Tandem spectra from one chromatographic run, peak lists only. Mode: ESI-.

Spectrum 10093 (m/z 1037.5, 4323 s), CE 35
457.4 <16>
584.4 <20>
585.6 <11>
651.5 <13>
652.6 <20>
698.8 <9>
704.6 <16>
705.5 <13>
722.5 <15>
724.4 <10>
742.1 <51>
742.8 <23>
743.6 <20>
850.6 <36>
851.8 <14>
893.5 <12>
912.7 <15>
913.6 <10>
938.5 <100>
939.6 <94>
1020.5 <71>
1021.5 <63>

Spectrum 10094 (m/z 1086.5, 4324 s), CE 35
692.5 <5>
720.4 <5>
762.4 <3>
778.7 <4>
789.4 <4>
878.6 <3>
928.6 <4>
955.5 <42>
956.6 <100>
960.6 <6>
986.5 <29>
987.7 <3>
996.8 <4>
1044.3 <10>

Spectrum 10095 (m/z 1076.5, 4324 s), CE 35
429.7 <18>
680.6 <11>
779.4 <22>
780.1 <100>
866.5 <15>
930.6 <6>
950.5 <29>
976.9 <38>
986.5 <12>
1017.2 <63>
1017.9 <45>

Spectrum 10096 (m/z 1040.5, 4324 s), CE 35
583.3 <8>
585.5 <10>
652.5 <11>
704.5 <14>
705.5 <17>
723.4 <7>
741.4 <10>
742.4 <34>
743.5 <46>
744.5 <7>
850.5 <13>
851.5 <41>
852.5 <10>
893.6 <15>
894.5 <8>
913.6 <11>
938.6 <20>
939.6 <100>
940.6 <42>
997.6 <11>
1021.5 <99>
1022.6 <41>

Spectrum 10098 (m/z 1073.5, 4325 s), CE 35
779.4 <100>
842.3 <18>
905.7 <32>
922.9 <3>
1037.7 <5>
1059.2 <5>

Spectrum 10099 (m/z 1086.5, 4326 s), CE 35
344.1 <3>
628.4 <3>
724.6 <3>
742.3 <4>
789.3 <3>
955.7 <52>
956.5 <100>
986.4 <29>
987.0 <8>
987.8 <3>
1027.6 <6>

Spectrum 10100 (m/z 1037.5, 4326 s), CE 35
457.5 <16>
583.5 <12>
584.6 <15>
651.5 <13>
653.6 <10>
703.4 <21>
704.4 <14>
724.4 <12>
741.5 <19>
742.5 <51>
743.5 <29>
850.6 <36>
851.6 <18>
874.4 <19>
892.4 <11>
912.4 <18>
937.8 <29>
938.6 <71>
939.6 <100>
997.6 <14>
1020.5 <68>
1021.6 <72>

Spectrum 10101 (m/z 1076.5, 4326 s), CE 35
780.3 <100>
822.7 <10>
831.5 <11>
880.6 <10>
930.5 <12>
961.4 <38>
976.5 <9>
978.6 <10>
1016.4 <7>
1057.2 <11>

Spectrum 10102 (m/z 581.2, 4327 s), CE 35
493.4 <29>
520.4 <5>
537.3 <100>

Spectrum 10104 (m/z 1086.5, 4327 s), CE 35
431.3 <3>
923.8 <5>
941.9 <3>
955.6 <55>
956.6 <100>
960.7 <6>
974.7 <7>
986.6 <46>
1044.7 <10>
1068.6 <9>

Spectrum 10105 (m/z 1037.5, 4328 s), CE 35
457.5 <7>
458.4 <15>
583.3 <7>
584.5 <12>
651.6 <15>
652.4 <15>
653.6 <13>
698.9 <7>
703.6 <9>
704.7 <12>
742.6 <53>
743.5 <34>
849.5 <12>
850.6 <40>
851.5 <29>
893.6 <18>
912.6 <6>
938.5 <100>
939.7 <70>
996.7 <8>
1020.5 <71>
1021.5 <65>

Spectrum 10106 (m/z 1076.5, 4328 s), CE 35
450.2 <18>
762.5 <84>
779.9 <76>
923.5 <21>
930.1 <100>

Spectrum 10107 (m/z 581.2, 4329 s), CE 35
493.4 <29>
520.4 <3>
537.3 <100>

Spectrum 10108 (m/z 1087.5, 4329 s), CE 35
705.6 <4>
747.4 <3>
939.8 <4>
943.6 <4>
955.5 <11>
956.6 <10>
957.6 <100>
961.3 <9>
983.7 <4>
987.5 <3>
999.6 <7>
1027.6 <15>
1044.0 <5>
1045.4 <10>
1070.6 <9>

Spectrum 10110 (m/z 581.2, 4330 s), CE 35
493.4 <29>
537.3 <100>

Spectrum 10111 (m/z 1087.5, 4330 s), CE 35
581.1 <3>
776.3 <10>
851.6 <13>
955.8 <12>
956.8 <43>
957.7 <100>
983.4 <3>
986.8 <7>
987.6 <49>
997.7 <7>
1045.1 <4>
1045.8 <7>

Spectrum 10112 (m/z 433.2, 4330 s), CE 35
293.3 <17>
305.1 <7>
351.2 <3>
357.3 <7>
367.4 <17>
375.3 <7>
415.4 <100>

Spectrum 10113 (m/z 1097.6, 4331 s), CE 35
512.2 <5>
637.5 <5>
913.6 <11>
915.4 <16>
1007.6 <4>
1037.6 <100>
1039.0 <40>
1039.8 <40>
1041.8 <7>
1059.5 <16>
1061.4 <11>

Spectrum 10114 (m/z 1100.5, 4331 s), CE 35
803.8 <7>
983.8 <14>
1000.8 <6>
1037.6 <100>
1040.3 <27>
1041.7 <34>
1078.1 <23>

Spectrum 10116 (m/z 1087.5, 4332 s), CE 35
747.6 <4>
833.8 <9>
927.9 <25>
955.9 <10>
957.1 <100>
957.8 <46>
960.4 <12>
962.6 <12>
986.7 <14>
987.5 <27>
999.7 <34>
1027.6 <97>
1051.7 <24>

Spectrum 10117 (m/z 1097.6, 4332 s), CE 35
710.4 <5>
754.8 <4>
801.3 <7>
849.7 <3>
913.7 <19>
914.7 <4>
961.6 <5>
1007.3 <4>
1019.3 <5>
1021.9 <5>
1037.7 <100>
1038.8 <17>
1039.6 <74>
1058.9 <5>
1059.6 <27>
1060.4 <5>
1061.6 <13>

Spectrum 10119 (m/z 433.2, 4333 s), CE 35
293.3 <20>
305.2 <5>
357.3 <7>
367.4 <16>
375.3 <5>
415.3 <100>

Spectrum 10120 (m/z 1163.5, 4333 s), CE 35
491.5 <16>
579.5 <100>
679.7 <97>
1005.4 <57>
1038.8 <46>
1063.5 <30>
1102.4 <24>
1103.6 <49>
1118.8 <73>
1121.5 <49>
1144.6 <61>

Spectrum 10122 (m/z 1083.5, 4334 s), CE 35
409.4 <85>
773.8 <45>
984.8 <100>

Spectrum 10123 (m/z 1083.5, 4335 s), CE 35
407.0 <76>
607.4 <100>
985.7 <29>
1026.0 <92>

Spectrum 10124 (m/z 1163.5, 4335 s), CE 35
579.2 <23>
625.3 <52>
1073.9 <19>
1080.9 <87>
1101.4 <100>
1127.7 <81>
1161.1 <82>

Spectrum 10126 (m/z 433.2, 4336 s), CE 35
293.3 <19>
305.1 <4>
357.3 <8>
367.4 <16>
375.3 <5>
415.3 <100>

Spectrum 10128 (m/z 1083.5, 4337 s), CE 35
580.5 <100>
692.1 <20>
957.6 <47>
1039.6 <40>

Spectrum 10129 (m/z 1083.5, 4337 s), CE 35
652.8 <63>
840.5 <24>
848.6 <10>
922.6 <100>
984.5 <22>
1054.6 <15>

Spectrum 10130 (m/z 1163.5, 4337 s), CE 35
634.4 <19>
661.4 <87>
1037.6 <19>
1051.8 <52>
1053.4 <21>
1063.7 <46>
1073.9 <100>
1127.9 <16>
1145.6 <14>

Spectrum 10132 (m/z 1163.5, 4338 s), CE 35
493.3 <100>
499.3 <59>
579.6 <11>
830.7 <36>
913.7 <19>
1002.6 <45>
1063.5 <40>
1073.8 <46>
1084.7 <19>
1096.6 <66>
1102.6 <35>
1116.9 <26>
1121.9 <60>
1128.5 <40>
1137.0 <84>

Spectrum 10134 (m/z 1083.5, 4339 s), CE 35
651.6 <72>
723.2 <56>
803.2 <63>
941.5 <23>
985.5 <79>
1007.7 <100>
1056.2 <30>
1063.8 <83>
1066.5 <17>

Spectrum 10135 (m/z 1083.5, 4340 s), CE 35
461.6 <16>
721.4 <13>
752.8 <15>
895.6 <25>
940.5 <100>
952.0 <21>
984.7 <20>
1065.9 <31>

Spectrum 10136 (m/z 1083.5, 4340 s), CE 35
709.1 <4>
932.0 <3>
955.6 <100>
1026.0 <7>
1055.2 <11>

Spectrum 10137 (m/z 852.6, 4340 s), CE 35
721.4 <6>
792.6 <100>

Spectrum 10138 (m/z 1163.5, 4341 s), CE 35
342.4 <68>
372.3 <39>
465.1 <65>
521.1 <19>
537.2 <25>
580.1 <16>
581.3 <48>
582.5 <11>
1047.9 <29>
1067.0 <27>
1084.0 <100>
1104.7 <74>
1117.4 <45>
1126.5 <52>
1127.4 <11>
1130.8 <60>

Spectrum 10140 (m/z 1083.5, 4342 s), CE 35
955.6 <100>
981.6 <11>
986.1 <4>
986.7 <4>

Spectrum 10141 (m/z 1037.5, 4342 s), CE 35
437.3 <5>
457.5 <9>
563.5 <4>
583.5 <8>
605.4 <5>
651.4 <26>
679.6 <4>
697.3 <4>
703.4 <22>
723.3 <11>
741.5 <64>
829.5 <3>
849.6 <40>
873.4 <4>
891.7 <11>
911.6 <11>
919.6 <3>
937.5 <100>
938.2 <6>
947.6 <4>
995.6 <7>
1019.5 <74>

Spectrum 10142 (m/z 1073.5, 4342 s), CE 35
497.2 <3>
715.1 <10>
816.9 <11>
850.5 <11>
909.7 <14>
914.5 <6>
950.8 <10>
954.7 <9>
957.7 <10>
991.6 <10>
993.8 <10>
1013.8 <10>
1029.6 <4>
1036.9 <9>
1037.6 <100>
1038.9 <51>
1055.5 <11>

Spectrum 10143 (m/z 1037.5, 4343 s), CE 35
437.6 <6>
457.4 <14>
563.4 <6>
571.4 <6>
583.4 <13>
651.6 <19>
703.5 <23>
704.6 <11>
721.4 <10>
723.4 <7>
741.5 <65>
742.6 <25>
849.4 <43>
850.4 <26>
891.6 <15>
892.6 <11>
911.4 <17>
912.6 <8>
937.6 <99>
938.6 <61>
1019.5 <100>
1020.6 <42>

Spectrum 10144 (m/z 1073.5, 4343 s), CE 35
609.7 <31>
675.3 <10>
804.4 <10>
891.7 <6>
909.6 <18>
911.8 <4>
921.7 <13>
1006.4 <20>
1015.6 <41>
1028.4 <11>
1037.3 <18>
1038.6 <100>
1055.6 <4>
1056.6 <10>

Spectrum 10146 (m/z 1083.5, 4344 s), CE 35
744.0 <4>
955.6 <100>
981.8 <4>
986.1 <5>
997.5 <9>
1048.9 <7>
1065.9 <10>
1067.1 <10>

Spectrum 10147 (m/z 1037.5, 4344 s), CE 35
409.6 <7>
437.5 <6>
455.2 <4>
457.5 <23>
551.5 <5>
563.5 <4>
571.5 <13>
583.4 <13>
651.5 <13>
703.5 <31>
723.4 <6>
741.6 <50>
795.6 <3>
849.6 <47>
867.4 <5>
873.8 <6>
891.5 <11>
911.5 <12>
937.0 <5>
937.7 <100>
995.6 <22>
1019.5 <78>

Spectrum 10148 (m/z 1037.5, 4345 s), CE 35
425.4 <8>
457.4 <22>
563.5 <12>
583.5 <9>
584.3 <8>
651.7 <10>
703.4 <47>
704.6 <18>
723.3 <21>
724.5 <7>
741.5 <93>
742.6 <44>
849.4 <40>
850.4 <27>
892.5 <8>
911.6 <25>
937.6 <100>
938.6 <69>
995.6 <27>
996.6 <11>
1019.5 <91>
1020.6 <78>

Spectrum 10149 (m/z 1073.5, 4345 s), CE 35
764.7 <4>
957.7 <6>
959.1 <5>
993.5 <3>
1028.6 <23>
1029.2 <7>
1037.6 <100>
1049.8 <9>
1054.5 <10>

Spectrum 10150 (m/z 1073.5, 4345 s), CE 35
714.4 <11>
984.4 <11>
985.1 <21>
1003.5 <8>
1011.1 <3>
1015.7 <39>
1037.5 <7>
1038.5 <100>

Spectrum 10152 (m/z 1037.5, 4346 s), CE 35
437.4 <8>
457.4 <13>
563.2 <4>
571.6 <4>
583.4 <6>
651.6 <35>
679.4 <4>
697.4 <6>
703.5 <33>
721.3 <6>
723.4 <5>
741.6 <42>
829.4 <3>
849.5 <28>
891.5 <24>
911.5 <20>
937.6 <100>
995.5 <16>
1019.5 <67>

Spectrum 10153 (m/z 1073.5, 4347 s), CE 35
437.2 <17>
443.8 <7>
605.5 <27>
701.0 <6>
821.8 <10>
883.5 <5>
909.1 <21>
933.6 <12>
992.9 <4>
993.7 <5>
1013.7 <41>
1029.2 <31>
1029.8 <22>
1037.2 <100>
1038.0 <49>

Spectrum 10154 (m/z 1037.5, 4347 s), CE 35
554.1 <9>
579.5 <7>
580.2 <7>
584.5 <9>
651.6 <12>
652.4 <8>
703.6 <7>
704.3 <12>
721.5 <7>
723.6 <9>
724.5 <7>
741.7 <32>
742.6 <58>
849.7 <24>
850.6 <29>
892.6 <14>
912.6 <23>
937.5 <84>
938.6 <87>
996.6 <10>
1019.1 <15>
1020.4 <100>

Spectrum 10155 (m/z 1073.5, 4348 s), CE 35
780.7 <27>
799.9 <9>
894.6 <6>
924.5 <4>
946.6 <7>
985.2 <12>
1002.1 <21>
1014.7 <30>
1015.6 <88>
1024.4 <7>
1037.5 <33>
1038.4 <100>
1042.1 <7>
1044.6 <11>
1055.0 <6>
1056.9 <18>

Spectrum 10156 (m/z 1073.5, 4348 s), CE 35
495.7 <6>
569.0 <12>
651.7 <5>
778.5 <13>
779.4 <47>
859.0 <22>
891.9 <10>
955.5 <14>
957.1 <31>
996.2 <13>
1014.4 <37>
1015.5 <100>
1016.8 <33>
1027.4 <37>
1037.5 <60>
1038.6 <45>
1040.1 <88>
1056.4 <26>

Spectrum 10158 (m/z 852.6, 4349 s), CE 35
721.5 <7>
792.6 <100>

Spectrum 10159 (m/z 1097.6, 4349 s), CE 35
690.1 <8>
763.6 <10>
787.3 <5>
850.3 <9>
913.6 <13>
914.8 <6>
1007.6 <9>
1009.6 <9>
1017.2 <4>
1037.6 <83>
1039.5 <100>
1040.3 <12>
1059.7 <15>
1060.5 <7>
1061.7 <33>
1066.0 <5>
1079.8 <8>

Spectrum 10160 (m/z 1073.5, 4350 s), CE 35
526.2 <24>
529.7 <27>
551.4 <63>
749.1 <16>
779.2 <56>
795.7 <45>
835.8 <28>
836.8 <23>
977.6 <34>
985.7 <43>
1015.4 <42>
1016.0 <38>
1016.6 <24>
1029.3 <25>
1031.1 <47>
1031.7 <27>
1037.6 <39>
1038.4 <100>
1039.6 <35>
1052.7 <38>
1057.2 <28>
1059.2 <67>

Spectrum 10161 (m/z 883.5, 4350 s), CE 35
291.1 <5>
327.2 <4>
329.4 <100>
391.4 <8>
465.2 <29>
553.4 <9>
571.5 <7>
627.4 <30>
721.5 <18>
762.4 <4>
783.6 <3>
823.5 <4>
828.7 <4>
839.6 <5>

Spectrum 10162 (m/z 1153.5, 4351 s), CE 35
885.5 <22>
996.7 <5>
1027.6 <21>
1031.7 <6>
1094.4 <26>
1095.4 <100>
1117.0 <33>
1117.8 <45>
1124.2 <15>
1130.7 <10>
1134.4 <24>
1135.6 <4>

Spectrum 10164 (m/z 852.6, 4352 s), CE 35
721.5 <4>
792.6 <100>

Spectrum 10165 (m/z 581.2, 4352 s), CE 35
493.4 <30>
520.3 <48>
521.4 <15>
537.3 <100>

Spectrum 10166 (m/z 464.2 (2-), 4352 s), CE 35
191.0 <12>
223.0 <22>
241.0 <51>
255.2 <100>
297.1 <16>
357.2 <18>
375.3 <100>
391.4 <51>
403.4 <27>
420.3 <37>
424.8 <80>
428.2 <35>
553.4 <46>
575.5 <24>
673.4 <34>
687.6 <35>
688.4 <18>
736.5 <52>
737.6 <25>
753.4 <99>
754.4 <29>
777.3 <13>

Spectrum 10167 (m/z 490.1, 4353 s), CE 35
452.3 <4>
454.2 <100>

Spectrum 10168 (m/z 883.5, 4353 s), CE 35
255.5 <5>
293.5 <3>
327.2 <6>
329.4 <100>
391.3 <7>
465.4 <37>
553.5 <11>
571.4 <7>
627.3 <37>
703.8 <3>
721.7 <9>
823.6 <4>

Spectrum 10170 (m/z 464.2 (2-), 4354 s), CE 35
241.0 <58>
255.3 <90>
336.1 <21>
345.3 <25>
375.3 <86>
376.4 <19>
391.4 <35>
420.1 <28>
424.8 <41>
428.1 <30>
443.4 <19>
553.4 <48>
554.5 <17>
575.4 <18>
673.3 <25>
687.7 <24>
688.5 <16>
736.4 <85>
737.4 <23>
753.4 <100>
754.5 <29>
777.5 <26>

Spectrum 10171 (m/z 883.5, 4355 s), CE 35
255.4 <16>
311.0 <5>
327.2 <6>
329.4 <100>
391.3 <12>
465.3 <27>
483.4 <4>
497.5 <5>
553.5 <17>
554.5 <5>
571.3 <14>
627.3 <30>
645.5 <6>
721.6 <12>
765.1 <4>
792.9 <5>
801.2 <4>
803.5 <5>
808.6 <6>
839.3 <7>
860.7 <5>
861.6 <5>

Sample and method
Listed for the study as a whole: food metagenome, blank sample
Instrument: LTQ-FT (Thermo Fisher Scientific)
Run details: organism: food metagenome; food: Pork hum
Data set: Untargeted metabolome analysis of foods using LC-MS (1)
